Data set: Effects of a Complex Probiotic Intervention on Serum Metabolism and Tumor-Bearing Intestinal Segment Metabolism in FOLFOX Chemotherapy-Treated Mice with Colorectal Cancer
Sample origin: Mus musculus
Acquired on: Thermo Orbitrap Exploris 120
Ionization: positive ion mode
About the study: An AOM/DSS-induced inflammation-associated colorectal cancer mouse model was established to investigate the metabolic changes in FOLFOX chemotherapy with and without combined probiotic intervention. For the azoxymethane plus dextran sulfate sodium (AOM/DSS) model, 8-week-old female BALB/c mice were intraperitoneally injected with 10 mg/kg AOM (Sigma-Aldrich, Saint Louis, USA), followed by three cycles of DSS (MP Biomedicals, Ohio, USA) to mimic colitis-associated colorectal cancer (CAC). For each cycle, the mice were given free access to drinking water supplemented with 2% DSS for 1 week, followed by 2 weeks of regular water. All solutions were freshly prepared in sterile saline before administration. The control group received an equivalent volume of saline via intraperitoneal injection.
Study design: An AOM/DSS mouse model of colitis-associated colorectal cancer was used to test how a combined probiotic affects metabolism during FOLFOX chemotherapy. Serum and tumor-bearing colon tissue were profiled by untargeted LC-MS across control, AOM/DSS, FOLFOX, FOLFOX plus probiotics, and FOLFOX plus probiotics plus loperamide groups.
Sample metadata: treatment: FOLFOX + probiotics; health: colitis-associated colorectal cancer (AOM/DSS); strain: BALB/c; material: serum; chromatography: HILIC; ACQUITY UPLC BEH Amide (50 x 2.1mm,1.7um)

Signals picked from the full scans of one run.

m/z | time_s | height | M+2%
360.275 | 131 | 1.0e6 | -
160.133 | 131 | 6.9e5 | -
189.114 | 131 | 1.8e5 | -
166.038 | 131 | 9.6e4 | -
358.259 | 132 | 9.3e5 | -
134.118 | 132 | 7.2e5 | -
609.364 | 132 | 4.7e5 | -
426.322 | 132 | 3.9e5 | -
203.022 | 132 | 1.2e5 | -
355.263 | 132 | 8.3e4 | -
237.133 | 132 | 5.8e4 | -
512.335 | 132 | 2.5e6 | 5
534.319 | 132 | 4.5e5 | -
538.351 | 132 | 4.1e5 | -
99.092 | 132 | 3.2e5 | -
150.064 | 132 | 3.2e5 | -
760.462 | 132 | 2.7e5 | -
139.048 | 132 | 2.6e5 | -
342.228 | 132 | 1.4e5 | -
259.115 | 132 | 1.3e5 | -
550.291 | 132 | 9.7e4 | -
224.074 | 132 | 8.0e4 | -
265.118 | 132 | 7.9e4 | -
782.475 | 133 | 2.3e5 | -
113.046 | 133 | 1.1e5 | -
237.149 | 133 | 6.4e4 | -
150.055 | 133 | 5.3e4 | -
147.077 | 133 | 4.6e4 | -
146.027 | 134 | 1.2e6 | -
536.335 | 134 | 6.4e5 | -
130.065 | 134 | 3.4e5 | -
376.143 | 134 | 1.2e5 | -
576.330 | 134 | 1.1e5 | -
85.029 | 134 | 1.0e5 | -
185.071 | 134 | 8.4e4 | -
202.098 | 134 | 7.1e4 | -
125.071 | 134 | 1.9e6 | -
83.060 | 134 | 8.2e5 | -
554.419 | 134 | 5.2e5 | -
180.102 | 134 | 3.5e5 | -
84.044 | 134 | 3.4e5 | -
87.055 | 134 | 2.1e5 | -
527.661 | 134 | 1.7e5 | -
140.082 | 134 | 1.6e5 | -
272.186 | 134 | 1.1e5 | -
149.071 | 134 | 1.1e5 | -
139.915 | 134 | 1.1e5 | -
147.055 | 134 | 7.5e4 | -
123.075 | 134 | 6.1e4 | -
113.107 | 134 | 6.0e4 | -
198.113 | 134 | 5.7e4 | -
174.074 | 134 | 5.6e4 | -
498.645 | 134 | 5.0e4 | -
177.139 | 134 | 5.0e4 | -
174.079 | 134 | 4.7e4 | -
330.228 | 135 | 1.1e6 | -
101.071 | 135 | 2.3e5 | -
318.210 | 135 | 1.6e5 | -
195.113 | 135 | 8.2e4 | -
88.112 | 135 | 7.4e4 | -
148.039 | 135 | 7.1e4 | -
108.056 | 136 | 2.8e6 | 2
130.098 | 136 | 1.3e6 | -
97.040 | 136 | 4.6e5 | -
143.082 | 136 | 3.8e5 | -
131.082 | 136 | 3.6e5 | -
81.045 | 136 | 3.4e5 | -
102.066 | 136 | 2.6e5 | -
140.118 | 136 | 2.3e5 | -
557.012 | 136 | 2.1e5 | -
538.387 | 136 | 2.1e5 | -
542.338 | 136 | 2.0e5 | -
114.128 | 136 | 1.4e5 | -
512.986 | 136 | 1.1e5 | -
84.286 | 136 | 4.8e4 | -
351.053 | 136 | 4.7e4 | -
282.049 | 137 | 2.1e6 | 7
266.075 | 137 | 2.0e6 | -
220.137 | 137 | 1.4e6 | -
128.082 | 137 | 5.5e5 | -
203.110 | 137 | 4.4e5 | -
509.161 | 137 | 3.4e5 | -
267.059 | 137 | 3.1e5 | -
571.688 | 137 | 1.7e5 | -
804.488 | 137 | 1.6e5 | -
206.118 | 137 | 1.5e5 | -
602.346 | 137 | 1.3e5 | -
357.152 | 137 | 1.3e5 | -
126.074 | 137 | 1.3e5 | -
552.330 | 137 | 1.2e5 | -
204.077 | 137 | 1.1e5 | -
172.097 | 137 | 1.0e5 | -
283.033 | 137 | 9.8e4 | -
305.015 | 137 | 9.8e4 | -
245.077 | 137 | 7.6e4 | -
199.108 | 137 | 7.5e4 | -
174.149 | 137 | 7.5e4 | -
367.027 | 137 | 5.5e4 | -
346.020 | 137 | 5.2e4 | -
134.027 | 137 | 4.9e4 | -
157.097 | 137 | 4.7e4 | -
402.285 | 137 | 9.6e5 | -
144.066 | 137 | 5.7e5 | -
400.270 | 137 | 3.1e5 | -
152.071 | 137 | 2.3e5 | -
826.502 | 137 | 1.1e5 | -
343.045 | 137 | 8.7e4 | -
586.363 | 137 | 8.2e4 | -
332.243 | 138 | 1.3e6 | -
150.078 | 138 | 1.0e5 | -
848.514 | 138 | 7.3e4 | -
190.086 | 139 | 8.8e5 | -
328.212 | 139 | 2.7e5 | -
285.131 | 139 | 1.8e5 | -
873.706 | 139 | 6.5e4 | -
207.113 | 140 | 1.5e6 | -
359.229 | 140 | 8.7e5 | -
236.165 | 140 | 1.7e5 | -
158.118 | 140 | 1.4e5 | -
381.211 | 140 | 1.1e5 | -
586.698 | 140 | 8.4e4 | -
870.527 | 140 | 5.7e4 | -
258.109 | 140 | 4.8e5 | -
70.029 | 140 | 3.6e5 | -
169.061 | 140 | 3.1e5 | -
845.675 | 140 | 2.6e5 | -
87.092 | 140 | 2.2e5 | -
155.118 | 140 | 1.7e5 | -
398.254 | 140 | 1.4e5 | -
216.077 | 140 | 1.2e5 | -
120.056 | 140 | 9.0e4 | -
478.198 | 140 | 8.1e4 | -
601.039 | 140 | 8.1e4 | -
119.064 | 140 | 5.4e4 | -
160.076 | 141 | 6.3e5 | -
129.102 | 141 | 4.8e5 | -
177.102 | 141 | 3.2e5 | -
108.048 | 141 | 1.3e5 | -
359.150 | 141 | 9.9e4 | -
202.180 | 141 | 6.6e4 | -
133.076 | 141 | 5.6e4 | -
412.216 | 141 | 5.4e4 | -
126.103 | 141 | 5.0e4 | -
218.092 | 142 | 3.1e5 | -
176.082 | 142 | 1.6e5 | -
412.267 | 142 | 8.0e4 | -
156.102 | 142 | 6.0e4 | -
186.076 | 142 | 5.8e4 | -
615.714 | 142 | 5.4e4 | -
88.087 | 142 | 4.5e4 | -
130.098 | 143 | 1.8e6 | -
70.065 | 143 | 8.2e5 | -
146.118 | 143 | 3.7e5 | -
260.053 | 143 | 3.7e5 | -
112.087 | 143 | 3.6e5 | -
258.170 | 143 | 3.3e5 | -
316.212 | 143 | 2.0e5 | -
817.644 | 143 | 1.8e5 | -
158.154 | 143 | 1.5e5 | -
688.346 | 143 | 1.1e5 | -
203.093 | 143 | 1.0e5 | -
139.098 | 143 | 8.6e4 | -
174.113 | 143 | 4.6e4 | -
263.139 | 143 | 3.3e5 | -
204.087 | 143 | 1.8e5 | -
115.087 | 143 | 9.4e4 | -
295.202 | 143 | 5.5e4 | -
153.063 | 144 | 1.3e5 | -
182.027 | 144 | 9.4e4 | -
270.113 | 144 | 7.3e4 | -
222.097 | 144 | 6.2e4 | -
173.129 | 145 | 7.3e5 | -
244.079 | 145 | 6.3e5 | -
176.147 | 145 | 2.9e5 | -
245.100 | 145 | 1.7e5 | -
789.615 | 145 | 1.0e5 | -
188.092 | 145 | 9.6e4 | -
154.061 | 145 | 9.1e4 | -
210.074 | 145 | 8.4e4 | -
144.113 | 145 | 7.0e4 | -
223.118 | 145 | 6.5e4 | -
175.087 | 146 | 5.3e5 | -
192.113 | 146 | 3.7e5 | -
172.063 | 146 | 2.4e5 | -
388.216 | 146 | 2.4e5 | -
326.146 | 146 | 2.4e5 | -
184.073 | 146 | 2.4e5 | -
82.053 | 146 | 7.7e4 | -
191.095 | 146 | 7.4e4 | -
191.105 | 146 | 5.3e4 | -
187.098 | 146 | 5.1e4 | -
250.178 | 146 | 5.0e4 | -
374.254 | 147 | 1.2e6 | -
110.071 | 147 | 4.5e5 | -
238.094 | 147 | 2.2e5 | -
100.112 | 147 | 1.3e5 | -
259.069 | 147 | 1.2e5 | -
224.113 | 147 | 1.1e5 | -
138.078 | 147 | 8.9e4 | -
495.297 | 147 | 8.1e4 | -
229.155 | 147 | 7.9e4 | -
111.060 | 147 | 6.8e4 | -
111.051 | 147 | 5.8e4 | -
262.069 | 147 | 5.6e4 | -
205.983 | 147 | 5.2e4 | -
319.165 | 147 | 8.1e5 | -
386.200 | 147 | 3.1e5 | -
107.049 | 147 | 2.5e5 | -
114.091 | 147 | 2.4e5 | -
263.176 | 147 | 1.8e5 | -
187.048 | 147 | 1.5e5 | -
276.050 | 147 | 9.6e4 | -
260.076 | 147 | 9.1e4 | -
155.129 | 147 | 9.1e4 | -
160.097 | 147 | 8.9e4 | -
198.051 | 147 | 5.4e4 | -
185.092 | 147 | 4.7e4 | -
187.108 | 147 | 4.6e4 | -
361.274 | 148 | 2.0e6 | -
304.212 | 148 | 1.6e6 | -
621.304 | 148 | 1.4e6 | -
603.294 | 148 | 8.4e5 | -
638.331 | 148 | 5.9e5 | -
204.123 | 148 | 4.2e5 | -
341.305 | 148 | 2.2e5 | -
226.105 | 148 | 1.6e5 | -
151.087 | 148 | 1.5e5 | -
118.123 | 148 | 6.7e4 | -
162.055 | 148 | 4.8e4 | -
326.218 | 149 | 3.1e5 | -
372.238 | 149 | 2.7e5 | -
328.212 | 149 | 1.9e5 | -
144.102 | 149 | 1.3e5 | -
170.129 | 149 | 1.3e5 | -
152.079 | 149 | 1.2e5 | -
412.209 | 149 | 4.8e4 | -
431.098 | 150 | 2.6e5 | -
146.081 | 150 | 9.0e4 | -
120.102 | 150 | 7.2e4 | -
370.244 | 150 | 7.0e4 | -
311.208 | 150 | 6.0e4 | -
111.050 | 150 | 5.7e4 | -
429.211 | 150 | 4.9e4 | -
300.181 | 151 | 8.8e5 | -
232.118 | 151 | 5.1e4 | -
184.108 | 151 | 4.8e4 | -
227.086 | 152 | 1.1e6 | -
243.060 | 152 | 9.0e5 | -
191.085 | 152 | 6.7e5 | -
627.293 | 152 | 6.6e5 | -
282.191 | 152 | 4.6e5 | -
681.242 | 152 | 4.5e5 | -
645.302 | 152 | 4.1e5 | -
662.331 | 152 | 3.3e5 | -
142.086 | 152 | 1.8e5 | -
130.050 | 152 | 1.1e5 | -
344.139 | 152 | 9.5e4 | -
546.283 | 152 | 9.5e4 | -
141.139 | 152 | 9.0e4 | -
244.118 | 152 | 8.4e4 | -
103.087 | 152 | 7.8e4 | -
182.093 | 152 | 7.2e4 | -
580.357 | 152 | 6.7e4 | -
166.061 | 152 | 6.7e4 | -
225.207 | 152 | 6.5e4 | -
198.113 | 152 | 6.0e4 | -
181.109 | 152 | 5.4e4 | -
159.113 | 152 | 5.3e4 | -
188.128 | 152 | 5.1e4 | -
141.077 | 152 | 4.7e4 | -
506.278 | 152 | 4.5e4 | -
302.196 | 153 | 3.2e6 | -
583.325 | 153 | 2.7e6 | -
643.286 | 153 | 2.2e6 | -
601.335 | 153 | 1.7e6 | -
659.258 | 153 | 1.4e6 | -
220.108 | 153 | 1.3e6 | -
563.337 | 153 | 1.1e6 | -
361.274 | 153 | 1.1e6 | -
127.098 | 153 | 6.6e5 | -
244.154 | 153 | 5.5e5 | -
113.071 | 153 | 4.9e5 | -
122.081 | 153 | 4.1e5 | -
256.097 | 153 | 4.0e5 | -
129.066 | 153 | 3.9e5 | -
165.066 | 153 | 2.7e5 | -
136.062 | 153 | 2.3e5 | -
163.050 | 153 | 2.0e5 | -
360.184 | 153 | 1.9e5 | -
237.098 | 153 | 1.8e5 | -
171.113 | 153 | 1.5e5 | -
305.244 | 153 | 1.4e5 | -
315.109 | 153 | 1.3e5 | -
205.061 | 153 | 1.1e5 | -
104.992 | 153 | 1.0e5 | -
106.086 | 153 | 8.0e4 | -
198.124 | 153 | 7.6e4 | -
168.077 | 153 | 7.5e4 | -
234.087 | 153 | 6.7e4 | -
303.113 | 153 | 6.3e4 | -
193.097 | 153 | 6.1e4 | -
207.077 | 153 | 5.7e4 | -
124.051 | 153 | 5.7e4 | -
141.102 | 153 | 5.5e4 | -
158.165 | 153 | 5.5e4 | -
183.113 | 153 | 5.5e4 | -
71.069 | 153 | 5.4e4 | -
76.076 | 153 | 5.0e4 | -
249.160 | 153 | 4.6e4 | -
238.165 | 153 | 1.1e6 | -
74.071 | 153 | 8.0e5 | -
89.071 | 153 | 2.3e5 | -
98.071 | 153 | 2.1e5 | -
246.134 | 153 | 2.1e5 | -
102.091 | 153 | 2.0e5 | -
144.982 | 153 | 1.5e5 | -
139.062 | 153 | 1.0e5 | -
146.981 | 153 | 8.0e4 | -
105.066 | 153 | 7.1e4 | -
169.097 | 153 | 6.7e4 | -
192.102 | 154 | 1.0e6 | -
194.139 | 154 | 9.2e5 | -
89.035 | 154 | 5.3e5 | -
112.062 | 154 | 2.0e5 | -
231.091 | 154 | 1.8e5 | -
217.097 | 154 | 1.3e5 | -
284.099 | 154 | 8.2e4 | -
117.102 | 154 | 6.4e4 | -
200.128 | 154 | 5.5e4 | -
158.118 | 155 | 1.9e6 | -
140.002 | 155 | 1.8e6 | -
579.293 | 155 | 1.4e6 | -
175.119 | 155 | 1.4e6 | -
597.304 | 155 | 8.0e5 | -
322.055 | 155 | 4.3e5 | -
103.054 | 155 | 3.6e5 | -
619.286 | 155 | 3.2e5 | -
260.053 | 155 | 2.5e5 | -
375.099 | 155 | 2.4e5 | -
149.060 | 155 | 2.4e5 | -
85.029 | 155 | 1.9e5 | -
131.049 | 155 | 1.8e5 | -
306.081 | 155 | 1.7e5 | -
304.044 | 155 | 1.7e5 | -
254.136 | 155 | 1.6e5 | -
359.125 | 155 | 1.5e5 | -
156.077 | 155 | 1.3e5 | -
302.064 | 155 | 1.1e5 | -
233.063 | 155 | 1.1e5 | -
402.098 | 155 | 9.6e4 | -
85.027 | 155 | 8.1e4 | -
292.227 | 155 | 7.5e4 | -
270.059 | 155 | 6.8e4 | -
386.124 | 155 | 5.8e4 | -
345.087 | 156 | 1.7e6 | -
121.084 | 156 | 6.0e5 | -
555.293 | 156 | 4.0e5 | -
369.112 | 156 | 3.7e5 | -
264.054 | 156 | 3.7e5 | -
210.050 | 156 | 2.9e5 | -
307.044 | 156 | 2.8e5 | -
248.077 | 156 | 1.9e5 | -
245.060 | 156 | 1.9e5 | -
286.036 | 156 | 1.5e5 | -
282.027 | 156 | 1.4e5 | -
549.176 | 156 | 1.3e5 | -
291.070 | 156 | 1.2e5 | -
289.011 | 156 | 1.1e5 | -
518.214 | 156 | 1.1e5 | -
203.052 | 156 | 1.1e5 | -
226.024 | 156 | 8.6e4 | -
147.117 | 156 | 8.1e4 | -
219.026 | 156 | 7.2e4 | -
402.233 | 156 | 1.0e5 | -
338.342 | 156 | 7.8e4 | -
270.202 | 157 | 1.8e6 | -
243.183 | 157 | 1.3e6 | -
245.180 | 157 | 4.2e5 | -
249.061 | 157 | 1.6e5 | -
265.035 | 157 | 1.0e5 | -
358.036 | 157 | 9.3e4 | -
113.163 | 157 | 8.6e4 | -
588.186 | 157 | 8.0e4 | -
140.002 | 158 | 1.3e6 | -
198.974 | 158 | 6.0e5 | -
170.060 | 158 | 4.2e5 | -
146.060 | 158 | 3.3e5 | -
207.207 | 158 | 2.9e5 | -
335.128 | 158 | 2.4e5 | -
342.170 | 158 | 2.1e5 | -
345.188 | 158 | 1.7e5 | -
176.992 | 158 | 1.2e5 | -
133.099 | 158 | 1.2e5 | -
577.110 | 158 | 1.2e5 | -
686.201 | 158 | 9.7e4 | -
303.065 | 158 | 9.2e4 | -
504.115 | 158 | 7.9e4 | -
538.100 | 158 | 6.7e4 | -
250.038 | 158 | 6.7e4 | -
612.183 | 158 | 6.6e4 | -
